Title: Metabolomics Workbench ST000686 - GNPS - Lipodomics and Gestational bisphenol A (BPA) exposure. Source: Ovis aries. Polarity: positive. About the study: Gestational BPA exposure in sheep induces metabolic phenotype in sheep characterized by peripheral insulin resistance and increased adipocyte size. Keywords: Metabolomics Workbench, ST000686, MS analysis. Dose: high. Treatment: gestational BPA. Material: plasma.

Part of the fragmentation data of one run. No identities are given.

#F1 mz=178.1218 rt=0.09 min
- 58.0663,6
- 65.0391,3
- 72.9997,1
- 91.0529,43
- 115.0520,2
- 119.0465,38
- 120.0872,2
- 135.0967,5
- 178.1181,100

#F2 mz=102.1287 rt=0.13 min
- 58.0659,4
- 60.0455,83
- 60.0820,29
- 102.1263,100

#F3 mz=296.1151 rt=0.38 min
- 96.9227,100
- 98.9182,56
- 114.8922,50
- 116.8908,56
- 149.0218,43
- 180.0971,76
- 214.8325,41
- 236.1405,29
- 236.8831,34
- 238.8797,56

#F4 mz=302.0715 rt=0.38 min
- 112.8951,100
- 136.9396,64
- 137.9421,26
- 138.9370,29
- 170.8548,11
- 186.8268,8
- 219.9469,24
- 220.9416,14
- 244.7848,9
- 244.9530,9

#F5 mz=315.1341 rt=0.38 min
- 112.8942,16
- 114.8918,52
- 116.8918,12
- 150.9765,100
- 180.0980,8
- 198.0668,11
- 232.9788,11
- 254.8483,9
- 273.1270,10
- 274.9279,13

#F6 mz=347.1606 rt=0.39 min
- 112.8938,27
- 114.8927,33
- 136.9390,19
- 166.9495,100
- 249.0309,13
- 264.9255,20
- 265.0246,10
- 270.8254,14
- 273.1216,11
- 315.1312,9

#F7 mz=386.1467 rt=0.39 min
- 112.8941,100
- 114.8916,100
- 138.9371,90
- 139.9407,28
- 140.0668,52
- 220.9415,30
- 268.8288,32
- 270.8275,30
- 288.7990,46
- 303.9479,87

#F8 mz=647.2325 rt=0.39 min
- 136.9388,47
- 138.9368,45
- 220.9406,47
- 300.9444,60
- 302.9437,99
- 318.9185,48
- 466.9510,84
- 482.9232,100
- 548.9564,91
- 564.9280,67

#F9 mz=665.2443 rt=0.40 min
- 112.8938,94
- 136.9385,68
- 218.9417,61
- 268.8296,67
- 292.8722,98
- 294.8730,69
- 316.9152,82
- 318.9157,100
- 567.0556,61
- 567.7589,58

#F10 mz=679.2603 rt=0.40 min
- 136.9384,58
- 218.9413,49
- 300.9457,49
- 316.9209,67
- 318.9165,100
- 482.9237,34
- 498.8989,61
- 499.8984,47
- 580.9039,97
- 581.9052,43

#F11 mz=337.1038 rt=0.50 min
- 96.9260,5
- 138.9365,11
- 172.9060,6
- 176.8741,5
- 178.8720,6
- 236.9133,6
- 238.9136,7
- 254.9096,4
- 277.2114,4
- 337.1040,100

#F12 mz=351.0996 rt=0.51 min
- 104.9915,4
- 112.8962,4
- 136.9418,2
- 186.9942,5
- 252.9160,4
- 268.8294,3
- 268.9972,6
- 269.0750,2
- 269.1124,3
- 351.0982,100

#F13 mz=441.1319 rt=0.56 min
- 119.0847,81
- 133.0595,4
- 277.1194,5
- 306.1275,8
- 359.0992,8
- 380.9386,6
- 406.3163,11
- 424.3338,17
- 437.1898,24
- 441.1294,100

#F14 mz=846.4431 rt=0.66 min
- 119.0850,14
- 135.0796,4
- 281.1368,7
- 415.2101,100
- 432.2366,50
- 846.4395,21

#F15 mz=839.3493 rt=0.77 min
- 425.1475,15
- 453.1666,100
- 839.3504,17

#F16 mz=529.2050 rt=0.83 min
- 409.1751,21
- 473.1458,98
- 529.2078,100

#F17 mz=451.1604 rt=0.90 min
- 165.0307,3
- 175.0147,6
- 275.0670,3
- 331.1302,22
- 339.0384,2
- 377.0904,9
- 387.1924,9
- 395.1021,24
- 433.1539,10
- 451.1622,100

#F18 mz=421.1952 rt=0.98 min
- 198.9601,1
- 275.0129,1
- 287.1503,1
- 300.9913,1
- 321.1450,1
- 338.9655,3
- 361.2086,2
- 379.2158,1
- 403.3181,1
- 421.1965,100

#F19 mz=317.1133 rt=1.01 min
- 83.0841,8
- 98.9747,7
- 149.0211,7
- 246.2291,6
- 256.9629,31
- 264.2389,7
- 282.2492,53
- 300.2258,7
- 300.2608,42
- 317.1139,100

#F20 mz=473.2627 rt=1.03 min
- 59.0624,30
- 119.0863,1
- 473.2632,100

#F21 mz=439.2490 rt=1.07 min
- 119.0846,81
- 133.0639,16
- 261.1104,35
- 263.1237,3
- 305.1273,5
- 368.3168,6
- 379.1826,6
- 421.2538,12
- 422.3473,8
- 439.2482,100

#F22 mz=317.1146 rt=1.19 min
- 95.0821,3
- 196.9530,4
- 236.2427,5
- 246.2256,4
- 256.9627,17
- 268.1974,3
- 274.9776,5
- 282.2506,4
- 300.2611,9
- 317.1137,100

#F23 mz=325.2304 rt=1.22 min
- 88.1111,4
- 109.1006,5
- 176.1052,100
- 225.1845,4
- 251.1947,5
- 265.1785,6
- 265.2144,8
- 293.1903,12
- 307.2598,15
- 308.2564,5

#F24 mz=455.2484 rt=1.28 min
- 59.0625,26
- 119.0840,100
- 133.0618,17
- 283.1737,15
- 284.1805,18
- 297.1773,16
- 366.3229,69
- 384.3297,50
- 387.2626,14
- 437.3109,15

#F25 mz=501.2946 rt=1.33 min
- 59.0622,39
- 120.0879,3
- 240.2303,1
- 414.2596,2
- 440.9523,2
- 441.1538,2
- 456.2505,2
- 484.2754,2
- 499.6921,4
- 501.2931,100

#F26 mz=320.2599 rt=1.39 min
- 98.9779,23
- 133.1025,89
- 135.1144,72
- 137.0984,36
- 159.0785,39
- 200.9713,88
- 260.9546,100

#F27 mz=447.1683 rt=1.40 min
- 161.0343,4
- 267.1613,59
- 285.1706,18
- 327.1833,12
- 327.2176,8
- 335.0419,6
- 335.1715,4
- 345.1951,4
- 391.1048,23
- 447.1656,100

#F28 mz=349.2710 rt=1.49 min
- 139.0738,2
- 179.1443,4
- 195.1272,3
- 267.1655,11
- 285.1716,9
- 293.1797,3
- 308.1974,6
- 328.9089,3
- 331.2692,2
- 349.2709,100

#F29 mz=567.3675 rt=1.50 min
- 104.1090,7
- 425.1594,3
- 507.1535,15
- 507.2462,6
- 508.2508,47
- 533.2681,2
- 567.3658,100

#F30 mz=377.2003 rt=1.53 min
- 256.9644,24
- 274.9754,6
- 317.1778,100
- 335.1883,9
